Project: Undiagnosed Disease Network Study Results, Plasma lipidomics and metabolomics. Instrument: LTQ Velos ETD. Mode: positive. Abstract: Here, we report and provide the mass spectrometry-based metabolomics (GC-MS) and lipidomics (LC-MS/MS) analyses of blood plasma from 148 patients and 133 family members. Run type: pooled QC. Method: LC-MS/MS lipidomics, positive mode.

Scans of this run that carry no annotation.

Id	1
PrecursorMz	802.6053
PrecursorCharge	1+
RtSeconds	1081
146.982:32 | 184.073:100 | 185.077:5 | 218.813:4 | 444.217:9 | 445.227:5 | 597.485:7 | 619.466:48 | 720.456:15 | 743.450:5

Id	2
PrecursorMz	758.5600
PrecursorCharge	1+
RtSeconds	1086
184.035:100 | 185.054:30 | 186.068:11

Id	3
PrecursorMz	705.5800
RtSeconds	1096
184.073:100 | 185.077:26 | 186.078:11

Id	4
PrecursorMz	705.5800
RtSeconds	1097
184.044:100 | 185.057:30 | 186.051:12 | 687.616:14

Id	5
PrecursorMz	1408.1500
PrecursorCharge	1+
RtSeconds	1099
686.689:3 | 703.658:90 | 704.647:100 | 705.637:20 | 717.642:4 | 718.682:4 | 886.715:56 | 887.708:80 | 888.703:18

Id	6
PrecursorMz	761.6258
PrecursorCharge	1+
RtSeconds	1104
184.074:100 | 478.449:17 | 521.332:15 | 523.288:15 | 620.456:11 | 621.985:13 | 634.414:10 | 703.528:34 | 743.571:63 | 744.772:16

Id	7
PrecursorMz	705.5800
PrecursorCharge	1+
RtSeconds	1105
125.000:4 | 184.073:100 | 185.077:26 | 186.078:12

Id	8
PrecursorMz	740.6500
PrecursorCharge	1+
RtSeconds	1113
184.059:100 | 185.074:23 | 186.073:9 | 599.631:7 | 710.815:5 | 722.702:16

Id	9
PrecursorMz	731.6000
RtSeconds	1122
184.027:100 | 184.982:15 | 186.040:10 | 682.192:14 | 713.535:11

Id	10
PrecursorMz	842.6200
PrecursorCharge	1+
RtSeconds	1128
783.670:15 | 784.649:100 | 804.593:16 | 805.776:3

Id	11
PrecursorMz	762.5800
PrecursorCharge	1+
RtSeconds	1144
125.000:4 | 184.073:100 | 185.077:45 | 186.078:46 | 187.081:11

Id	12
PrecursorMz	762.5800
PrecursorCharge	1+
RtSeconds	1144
184.091:100 | 185.076:57 | 186.094:62 | 187.106:16

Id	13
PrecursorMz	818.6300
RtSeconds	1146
184.083:33 | 759.758:19 | 760.675:100 | 780.806:4

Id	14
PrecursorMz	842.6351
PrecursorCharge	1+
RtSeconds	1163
659.507:11 | 783.466:71 | 784.549:100 | 812.957:3

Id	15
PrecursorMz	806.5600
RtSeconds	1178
146.982:44 | 184.073:5 | 601.519:25 | 623.501:100 | 747.494:56 | 806.568:31

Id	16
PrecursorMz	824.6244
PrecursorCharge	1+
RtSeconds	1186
184.131:9 | 198.160:3 | 544.396:27 | 570.471:3 | 764.717:9 | 765.597:29 | 766.568:100 | 792.552:19

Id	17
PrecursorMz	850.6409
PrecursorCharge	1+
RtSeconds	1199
544.387:51 | 570.513:14 | 577.685:6 | 627.560:24 | 667.629:18 | 765.611:24 | 790.673:20 | 791.595:100 | 792.654:90 | 818.704:25

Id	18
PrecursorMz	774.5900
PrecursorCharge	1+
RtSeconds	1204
184.089:100 | 185.063:25 | 186.071:8 | 385.265:5 | 390.290:17 | 650.617:3

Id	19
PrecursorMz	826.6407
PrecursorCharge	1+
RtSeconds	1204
184.131:23 | 507.511:8 | 510.442:5 | 528.536:7 | 586.632:6 | 625.917:10 | 767.612:46 | 768.691:100 | 797.695:12 | 798.627:6

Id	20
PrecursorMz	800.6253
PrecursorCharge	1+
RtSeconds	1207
184.024:52 | 185.110:12 | 416.162:5 | 464.396:3 | 490.437:4 | 520.307:40 | 741.545:7 | 742.588:100 | 768.667:13 | 771.258:10

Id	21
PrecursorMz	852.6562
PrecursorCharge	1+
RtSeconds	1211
506.434:3 | 627.606:5 | 770.782:4 | 792.585:8 | 793.644:22 | 794.762:100 | 795.391:4 | 832.690:5 | 834.826:8 | 835.644:5

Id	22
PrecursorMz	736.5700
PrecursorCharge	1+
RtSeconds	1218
184.022:100 | 185.011:31 | 186.035:12

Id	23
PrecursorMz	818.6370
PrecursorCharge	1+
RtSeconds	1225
184.002:16 | 759.570:18 | 760.590:100

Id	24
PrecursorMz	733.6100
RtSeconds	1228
184.073:100 | 185.077:24 | 186.078:11

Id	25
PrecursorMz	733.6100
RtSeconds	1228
184.021:100 | 185.025:30 | 186.026:10 | 715.541:18

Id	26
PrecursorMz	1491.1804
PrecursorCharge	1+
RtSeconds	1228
731.622:54 | 745.619:3 | 760.599:76 | 774.653:8 | 943.670:100

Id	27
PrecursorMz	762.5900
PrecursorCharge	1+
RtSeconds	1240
184.033:100 | 185.038:28 | 186.010:10

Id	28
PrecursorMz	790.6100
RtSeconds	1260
184.073:100 | 185.077:41 | 186.078:40 | 187.081:10 | 790.613:4

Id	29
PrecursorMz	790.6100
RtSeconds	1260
184.008:100 | 185.016:44 | 186.004:37 | 186.976:8

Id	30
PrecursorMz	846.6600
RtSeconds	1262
184.096:24 | 786.602:3 | 787.656:21 | 788.655:100 | 808.701:21 | 809.619:6

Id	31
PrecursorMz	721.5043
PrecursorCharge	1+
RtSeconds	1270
184.035:100 | 280.285:58 | 439.264:12 | 575.740:18 | 581.363:21 | 596.550:12 | 597.719:35 | 661.432:9 | 663.552:57 | 692.528:38

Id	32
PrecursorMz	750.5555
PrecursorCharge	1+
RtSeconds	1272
146.982:10 | 184.073:57 | 185.077:10 | 439.201:5 | 495.266:68 | 551.328:100 | 607.391:59 | 626.517:4 | 663.452:12

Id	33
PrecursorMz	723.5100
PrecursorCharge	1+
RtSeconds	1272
184.062:7 | 598.670:10 | 599.540:20 | 607.419:4 | 608.466:6 | 625.618:7 | 663.442:39 | 664.518:100 | 665.361:4

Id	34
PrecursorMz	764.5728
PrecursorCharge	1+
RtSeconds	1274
102.127:100 | 184.073:23 | 185.077:6 | 186.078:5 | 280.300:5 | 361.274:7 | 378.276:7 | 387.289:38

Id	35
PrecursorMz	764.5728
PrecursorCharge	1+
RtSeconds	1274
184.116:5 | 361.303:11 | 378.283:100 | 387.302:38 | 404.320:48 | 623.646:9 | 746.587:21 | 764.582:3

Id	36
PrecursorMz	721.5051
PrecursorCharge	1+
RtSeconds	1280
184.073:100 | 185.077:28 | 186.077:16

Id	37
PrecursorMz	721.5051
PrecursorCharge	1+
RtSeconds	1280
184.071:100 | 185.055:34 | 186.034:32 | 187.157:3 | 479.424:3 | 480.448:7 | 481.249:4

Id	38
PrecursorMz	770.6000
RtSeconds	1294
184.011:100 | 504.378:9 | 629.509:11 | 709.695:5 | 710.538:53 | 711.518:21

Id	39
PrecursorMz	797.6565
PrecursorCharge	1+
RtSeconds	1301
184.058:100 | 185.044:6 | 656.674:5 | 737.637:11 | 738.682:8 | 779.697:13 | 797.651:5

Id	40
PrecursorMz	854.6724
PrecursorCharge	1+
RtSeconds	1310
184.131:7 | 520.409:5 | 769.812:17 | 794.916:6 | 795.646:16 | 796.677:100 | 818.879:7 | 836.194:6 | 837.671:5 | 847.613:5

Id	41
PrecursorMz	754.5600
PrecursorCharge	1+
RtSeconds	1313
361.290:14 | 362.303:26 | 363.310:15 | 392.346:69 | 393.340:100 | 394.320:54 | 613.606:4 | 735.738:6 | 736.607:26

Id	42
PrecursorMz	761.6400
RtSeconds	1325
184.088:100 | 185.106:30 | 186.109:11 | 743.705:21

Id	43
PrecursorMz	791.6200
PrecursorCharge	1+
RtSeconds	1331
125.000:4 | 184.073:100 | 185.077:30 | 186.078:20

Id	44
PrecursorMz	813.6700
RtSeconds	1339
184.070:100 | 185.078:22 | 186.146:9 | 794.750:4 | 795.696:24

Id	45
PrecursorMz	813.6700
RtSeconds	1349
184.093:100 | 185.081:21 | 186.102:5 | 753.648:4 | 754.668:5 | 755.627:7 | 794.736:5 | 795.708:20

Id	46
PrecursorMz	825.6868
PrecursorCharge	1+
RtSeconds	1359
184.049:100 | 184.972:4 | 642.688:4 | 765.638:9 | 766.609:24 | 795.621:3 | 807.703:17

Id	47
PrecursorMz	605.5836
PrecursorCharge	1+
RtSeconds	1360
299.213:76 | 300.266:4 | 346.286:65 | 569.563:5 | 570.528:79 | 588.490:100

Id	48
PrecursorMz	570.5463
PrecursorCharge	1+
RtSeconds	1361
123.121:6 | 135.027:10 | 137.182:6 | 149.133:7 | 225.193:55 | 254.280:27 | 272.300:100 | 299.249:52 | 328.297:18 | 496.592:10

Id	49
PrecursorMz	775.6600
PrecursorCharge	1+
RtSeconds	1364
184.033:100 | 185.021:29 | 186.024:10 | 650.659:4 | 651.595:5 | 756.573:4 | 757.642:18

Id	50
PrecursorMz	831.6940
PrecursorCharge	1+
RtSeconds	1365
184.046:100 | 385.278:7 | 386.355:7 | 446.360:30 | 447.350:26 | 772.612:9 | 801.942:3 | 813.681:51

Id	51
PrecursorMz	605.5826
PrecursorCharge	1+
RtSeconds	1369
264.212:9 | 265.294:7 | 299.250:76 | 346.323:66 | 569.836:9 | 570.577:82 | 587.715:22 | 588.581:100

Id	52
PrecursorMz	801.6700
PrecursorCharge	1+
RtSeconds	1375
184.027:100 | 185.030:19 | 186.034:6 | 782.711:6 | 783.679:16

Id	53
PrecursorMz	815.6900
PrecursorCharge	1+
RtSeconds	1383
184.008:100 | 184.998:26 | 185.993:9 | 691.654:12 | 797.676:28

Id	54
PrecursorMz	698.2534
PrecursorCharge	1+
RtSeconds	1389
149.045:51 | 207.032:13 | 221.084:100 | 225.043:75 | 239.095:41 | 281.051:37 | 295.103:32 | 299.062:36 | 355.070:10 | 369.122:15

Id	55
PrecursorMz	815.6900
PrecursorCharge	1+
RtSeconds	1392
184.032:100 | 185.020:29 | 186.036:11 | 797.625:26

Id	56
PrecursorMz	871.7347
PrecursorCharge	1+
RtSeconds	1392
184.073:100 | 185.078:11 | 250.119:11 | 268.131:27 | 269.134:9 | 314.038:6 | 612.949:6 | 658.062:6 | 685.043:7 | 770.159:6

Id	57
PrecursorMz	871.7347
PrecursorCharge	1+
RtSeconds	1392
184.118:6 | 250.138:8 | 268.176:47 | 269.129:9 | 688.717:14 | 689.710:4 | 786.917:10 | 787.688:57 | 812.671:15 | 813.625:100

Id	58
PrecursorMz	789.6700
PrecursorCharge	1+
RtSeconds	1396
184.081:100 | 185.095:20 | 186.169:7 | 770.743:9 | 771.745:14

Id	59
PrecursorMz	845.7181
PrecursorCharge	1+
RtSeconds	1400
104.107:19 | 184.073:100 | 185.077:5 | 186.079:6 | 268.131:23 | 269.133:8 | 365.783:5 | 373.938:5 | 490.182:5 | 646.114:5

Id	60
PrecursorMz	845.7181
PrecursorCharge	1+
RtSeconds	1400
184.154:60 | 268.196:100 | 269.125:23 | 461.285:25 | 607.403:15 | 761.080:41 | 761.831:70 | 787.534:35 | 827.779:43 | 836.403:28

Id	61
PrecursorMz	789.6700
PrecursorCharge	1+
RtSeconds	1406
184.015:100 | 185.013:24 | 186.030:8 | 770.702:4 | 771.716:16

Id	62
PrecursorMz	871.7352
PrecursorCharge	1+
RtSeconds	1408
104.107:9 | 184.073:100 | 185.077:17 | 186.077:14 | 268.130:10 | 268.901:6 | 283.876:6 | 522.518:7 | 688.604:7 | 698.133:6

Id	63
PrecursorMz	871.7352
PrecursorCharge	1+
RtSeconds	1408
184.041:20 | 267.998:50 | 269.086:13 | 688.605:23 | 787.621:33 | 795.701:26 | 812.622:58 | 813.659:100 | 825.841:18 | 853.703:32

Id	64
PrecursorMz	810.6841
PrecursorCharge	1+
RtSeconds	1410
626.633:5 | 627.626:4 | 630.654:7 | 750.672:100 | 751.628:86 | 792.718:25

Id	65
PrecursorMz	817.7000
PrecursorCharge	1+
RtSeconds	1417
184.093:100 | 185.081:28 | 186.076:11 | 761.805:3 | 799.778:12

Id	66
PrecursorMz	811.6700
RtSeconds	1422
146.982:12 | 184.073:33 | 627.589:8 | 628.600:62 | 751.580:9 | 752.593:100 | 811.666:23

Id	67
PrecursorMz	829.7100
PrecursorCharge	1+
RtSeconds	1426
184.012:100 | 185.012:26 | 186.008:9 | 618.763:3 | 770.696:4 | 811.780:33 | 820.771:4 | 829.716:4

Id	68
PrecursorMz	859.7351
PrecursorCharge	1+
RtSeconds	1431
184.160:43 | 385.274:23 | 386.355:20 | 474.381:94 | 475.395:100 | 799.714:15 | 800.728:18 | 801.760:20 | 830.777:24 | 841.785:48

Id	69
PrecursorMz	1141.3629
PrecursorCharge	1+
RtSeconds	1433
807.818:44 | 824.677:50 | 825.799:79 | 835.808:47 | 836.764:91 | 849.931:82 | 861.891:49 | 873.938:48 | 946.001:60 | 953.901:100

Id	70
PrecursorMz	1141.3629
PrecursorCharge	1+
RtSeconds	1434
743.716:61 | 766.719:28 | 821.134:44 | 823.979:83 | 824.779:100 | 825.793:30 | 832.445:29 | 835.691:46 | 864.795:25 | 1123.791:39

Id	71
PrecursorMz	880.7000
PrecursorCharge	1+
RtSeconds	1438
184.051:100 | 185.022:24 | 186.076:6 | 593.590:4 | 820.728:4 | 821.794:3 | 880.707:10

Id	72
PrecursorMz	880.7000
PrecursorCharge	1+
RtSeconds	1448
184.035:100 | 185.028:20 | 186.092:6 | 593.574:3 | 697.748:6 | 819.908:3 | 820.651:15 | 821.626:35 | 880.705:33

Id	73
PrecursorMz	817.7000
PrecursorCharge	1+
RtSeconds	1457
184.056:100 | 185.060:30 | 186.080:10 | 799.702:29

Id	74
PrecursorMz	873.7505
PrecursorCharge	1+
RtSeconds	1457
268.199:29 | 635.533:19 | 689.969:20 | 789.884:25 | 802.858:18 | 814.641:42 | 815.722:100 | 844.885:24 | 851.626:19 | 855.776:41

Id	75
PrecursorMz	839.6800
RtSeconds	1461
146.982:7 | 654.616:7 | 655.619:30 | 656.623:75 | 779.611:28 | 780.615:100 | 839.689:24

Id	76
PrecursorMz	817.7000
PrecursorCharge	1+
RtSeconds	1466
184.027:100 | 185.034:30 | 186.054:9 | 799.689:28

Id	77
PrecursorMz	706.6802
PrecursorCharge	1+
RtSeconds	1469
337.259:25 | 454.281:12 | 579.419:28 | 580.435:100 | 581.379:11 | 630.682:64 | 648.609:72 | 671.788:9 | 688.722:17 | 689.654:31

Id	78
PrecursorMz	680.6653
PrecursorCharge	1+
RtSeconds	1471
383.474:8 | 422.464:6 | 436.451:7 | 593.696:9 | 604.663:47 | 622.609:100 | 623.665:9 | 644.649:12 | 662.721:94 | 663.697:8

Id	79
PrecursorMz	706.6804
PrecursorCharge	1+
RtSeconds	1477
411.396:9 | 467.519:16 | 523.530:20 | 579.388:20 | 580.438:60 | 581.492:14 | 630.699:54 | 648.605:100 | 688.773:23 | 689.739:19

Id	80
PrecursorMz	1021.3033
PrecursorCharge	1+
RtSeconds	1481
838.817:14 | 839.790:32 | 851.818:43 | 918.705:16 | 936.728:100 | 945.572:14 | 961.587:20 | 962.801:21 | 985.891:13 | 1002.621:18

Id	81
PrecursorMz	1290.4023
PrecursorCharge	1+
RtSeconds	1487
731.672:53 | 1075.681:76 | 1103.026:47 | 1122.026:49 | 1158.760:75 | 1209.089:100 | 1231.566:56 | 1232.539:92 | 1273.272:72 | 1274.317:44

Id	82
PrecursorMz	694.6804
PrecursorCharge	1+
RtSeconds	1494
311.347:8 | 436.389:4 | 437.674:5 | 577.437:5 | 618.625:48 | 635.531:4 | 636.576:100 | 638.844:5 | 658.592:7 | 676.645:88

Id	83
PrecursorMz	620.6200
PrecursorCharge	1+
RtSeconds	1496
250.253:16 | 251.256:15 | 252.270:10 | 253.272:12 | 264.269:90 | 265.272:100 | 266.275:19 | 282.279:24 | 283.283:26 | 602.622:14

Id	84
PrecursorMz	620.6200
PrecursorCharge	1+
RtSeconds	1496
250.249:10 | 251.277:10 | 264.283:55 | 265.292:65 | 266.276:22 | 282.291:7 | 589.688:14 | 590.669:13 | 601.729:100 | 602.672:99

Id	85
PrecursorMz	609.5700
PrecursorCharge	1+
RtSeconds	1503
137.092:5 | 151.095:4 | 249.243:6 | 250.210:6 | 267.241:28 | 268.240:34 | 269.248:5 | 325.358:2 | 591.747:2 | 609.564:100

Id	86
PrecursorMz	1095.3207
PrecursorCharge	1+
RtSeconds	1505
756.641:17 | 814.826:29 | 878.901:23 | 894.960:18 | 1011.867:21 | 1036.668:75 | 1037.839:100 | 1038.548:19 | 1078.182:19 | 1079.124:19

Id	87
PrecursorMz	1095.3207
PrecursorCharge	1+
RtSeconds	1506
750.741:22 | 785.619:71 | 786.616:33 | 813.645:100 | 814.644:31 | 1010.753:30 | 1035.772:35 | 1036.742:34 | 1077.114:28 | 1077.992:27

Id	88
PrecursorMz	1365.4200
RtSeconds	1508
714.803:47 | 781.780:65 | 1050.951:33 | 1179.935:36 | 1200.602:37 | 1279.821:93 | 1294.316:87 | 1303.495:34 | 1328.802:41 | 1347.172:100

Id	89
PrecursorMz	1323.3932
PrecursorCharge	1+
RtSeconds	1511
207.068:7 | 223.065:19 | 225.042:6 | 237.079:100 | 238.078:20 | 239.075:10 | 311.099:8 | 627.146:6 | 1004.792:7 | 1017.181:6

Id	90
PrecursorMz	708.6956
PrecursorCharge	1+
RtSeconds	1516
409.328:4 | 411.492:4 | 435.455:4 | 523.501:5 | 632.676:83 | 650.567:100 | 651.438:6 | 690.582:3 | 691.529:4

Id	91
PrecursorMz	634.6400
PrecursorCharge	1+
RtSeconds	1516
252.269:10 | 253.272:13 | 264.269:75 | 265.272:100 | 266.278:30 | 282.279:18 | 283.283:24 | 284.286:7 | 368.388:11 | 616.638:23

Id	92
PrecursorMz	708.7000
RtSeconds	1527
323.142:47 | 341.203:100 | 411.381:11 | 413.342:25 | 438.339:58 | 632.651:29 | 649.543:13 | 650.678:64 | 690.613:25 | 691.539:28

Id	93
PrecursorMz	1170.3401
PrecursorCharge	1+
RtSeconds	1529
821.505:56 | 823.744:74 | 851.026:47 | 851.847:100 | 931.698:66 | 1032.078:49 | 1057.518:64 | 1085.856:60 | 1134.910:78 | 1152.802:64

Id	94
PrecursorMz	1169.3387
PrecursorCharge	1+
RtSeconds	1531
932.115:49 | 1080.992:46 | 1084.317:52 | 1107.913:31 | 1108.876:47 | 1109.780:78 | 1122.920:37 | 1132.979:36 | 1151.055:100 | 1152.357:37

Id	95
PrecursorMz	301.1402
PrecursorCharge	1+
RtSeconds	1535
171.209:17 | 240.293:56 | 241.242:24 | 243.051:43 | 245.121:23 | 255.197:20 | 265.186:39 | 269.255:21 | 283.208:100 | 284.255:33

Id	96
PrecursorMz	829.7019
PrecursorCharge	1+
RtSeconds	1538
184.043:100 | 547.435:22 | 549.400:29 | 565.398:20 | 573.400:40 | 623.485:99 | 769.556:24 | 770.591:21 | 811.672:55 | 812.709:53

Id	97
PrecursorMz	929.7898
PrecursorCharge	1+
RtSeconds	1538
184.073:7 | 353.268:9 | 796.573:8 | 797.573:7 | 871.740:14 | 880.611:5 | 881.617:5 | 910.662:100 | 911.663:86 | 912.660:13

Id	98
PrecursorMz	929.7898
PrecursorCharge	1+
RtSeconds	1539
647.546:11 | 673.519:8 | 797.732:6 | 844.644:23 | 869.646:44 | 870.731:12 | 871.719:43 | 910.696:71 | 911.686:100 | 912.662:62

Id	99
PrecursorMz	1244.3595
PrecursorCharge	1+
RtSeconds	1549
816.551:25 | 862.975:27 | 874.783:66 | 1104.653:28 | 1113.722:34 | 1160.313:18 | 1185.818:18 | 1187.478:100 | 1227.104:70 | 1227.985:39

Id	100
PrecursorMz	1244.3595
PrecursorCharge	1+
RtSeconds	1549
667.246:34 | 838.588:23 | 895.979:100 | 896.893:32 | 1015.823:33 | 1186.528:33 | 1204.062:31 | 1211.855:56 | 1226.232:84 | 1227.070:66

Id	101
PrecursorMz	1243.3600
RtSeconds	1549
895.911:13 | 987.656:15 | 1041.066:26 | 1156.567:13 | 1168.837:15 | 1183.054:19 | 1186.308:37 | 1211.811:16 | 1225.043:100 | 1226.237:57

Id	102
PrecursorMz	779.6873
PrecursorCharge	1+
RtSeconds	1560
523.198:14 | 573.469:23 | 654.586:8 | 655.639:24 | 721.551:12 | 744.061:12 | 744.714:100 | 761.632:19 | 762.560:44 | 779.676:36

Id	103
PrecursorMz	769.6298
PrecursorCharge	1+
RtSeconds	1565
487.323:9 | 489.328:21 | 491.376:3 | 513.351:28 | 515.363:5 | 541.397:11 | 569.420:11 | 571.446:3 | 597.472:24 | 769.620:100

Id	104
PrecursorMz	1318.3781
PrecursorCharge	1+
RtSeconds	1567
757.565:36 | 1053.723:64 | 1065.165:42 | 1174.151:58 | 1208.100:29 | 1235.023:41 | 1256.105:60 | 1274.618:17 | 1301.825:100 | 1302.984:40

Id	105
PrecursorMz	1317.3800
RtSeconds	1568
913.579:64 | 1132.214:67 | 1161.352:92 | 1192.607:100 | 1240.805:84 | 1257.970:66 | 1268.037:82 | 1280.953:72 | 1299.162:89 | 1300.088:85

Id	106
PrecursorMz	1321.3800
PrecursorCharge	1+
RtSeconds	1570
803.611:45 | 879.034:45 | 899.037:50 | 1097.826:40 | 1239.118:46 | 1261.235:100 | 1263.977:61 | 1302.831:96 | 1304.114:49 | 1308.534:46

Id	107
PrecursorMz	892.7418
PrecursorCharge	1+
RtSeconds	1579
317.152:53 | 547.442:99 | 571.430:32 | 573.463:67 | 595.418:16 | 597.452:29 | 619.481:24 | 621.449:21 | 635.436:15 | 875.692:100

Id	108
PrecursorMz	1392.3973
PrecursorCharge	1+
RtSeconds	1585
456.997:29 | 1056.281:43 | 1090.751:28 | 1135.087:100 | 1193.210:13 | 1334.400:27 | 1335.950:35 | 1349.194:31 | 1374.226:44 | 1375.883:41

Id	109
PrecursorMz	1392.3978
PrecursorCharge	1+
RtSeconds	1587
559.467:35 | 925.126:30 | 1045.230:17 | 1067.798:22 | 1110.212:81 | 1329.415:37 | 1336.640:26 | 1339.233:37 | 1362.492:20 | 1373.812:100

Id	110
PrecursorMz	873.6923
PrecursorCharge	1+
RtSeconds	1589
569.458:4 | 591.482:4 | 593.460:16 | 595.467:26 | 596.451:3 | 597.498:5 | 617.479:7 | 619.476:18 | 621.507:5 | 873.701:100

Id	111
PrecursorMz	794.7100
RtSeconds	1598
495.502:64 | 496.497:100 | 497.487:75 | 520.523:54 | 521.500:72 | 522.548:42 | 548.559:48 | 549.505:65 | 576.550:47 | 577.560:61

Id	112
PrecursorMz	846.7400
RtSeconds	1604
547.541:16 | 548.528:34 | 549.512:34 | 574.547:15 | 575.539:17 | 600.541:19 | 601.539:26 | 811.693:8 | 829.108:7 | 829.782:100

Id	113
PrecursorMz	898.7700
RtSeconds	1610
598.467:5 | 599.514:13 | 600.511:31 | 601.485:28 | 602.488:4 | 603.485:4 | 863.708:5 | 880.749:17 | 881.717:100

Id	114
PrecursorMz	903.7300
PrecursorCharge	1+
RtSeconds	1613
599.533:4 | 600.536:7 | 619.530:13 | 620.545:29 | 621.562:49 | 622.515:100 | 623.488:32 | 624.485:31 | 625.489:5

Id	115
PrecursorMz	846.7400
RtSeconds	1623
523.512:19 | 524.501:50 | 525.480:43 | 547.479:59 | 549.495:17 | 573.517:26 | 575.535:86 | 577.521:21 | 579.547:19 | 829.738:100

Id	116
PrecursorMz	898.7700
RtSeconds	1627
575.567:32 | 576.552:79 | 577.529:67 | 600.568:10 | 601.529:11 | 624.538:14 | 625.528:18 | 863.883:7 | 880.848:17 | 881.790:100

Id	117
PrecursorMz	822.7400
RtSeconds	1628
521.473:33 | 522.501:100 | 523.486:98 | 548.521:60 | 549.505:89 | 550.517:84 | 551.506:95 | 576.512:36 | 577.518:51 | 805.759:51

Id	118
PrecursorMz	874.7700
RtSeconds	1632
574.560:37 | 575.539:52 | 576.555:43 | 577.534:41 | 601.564:22 | 602.576:40 | 603.564:44 | 839.789:11 | 857.009:12 | 857.805:100
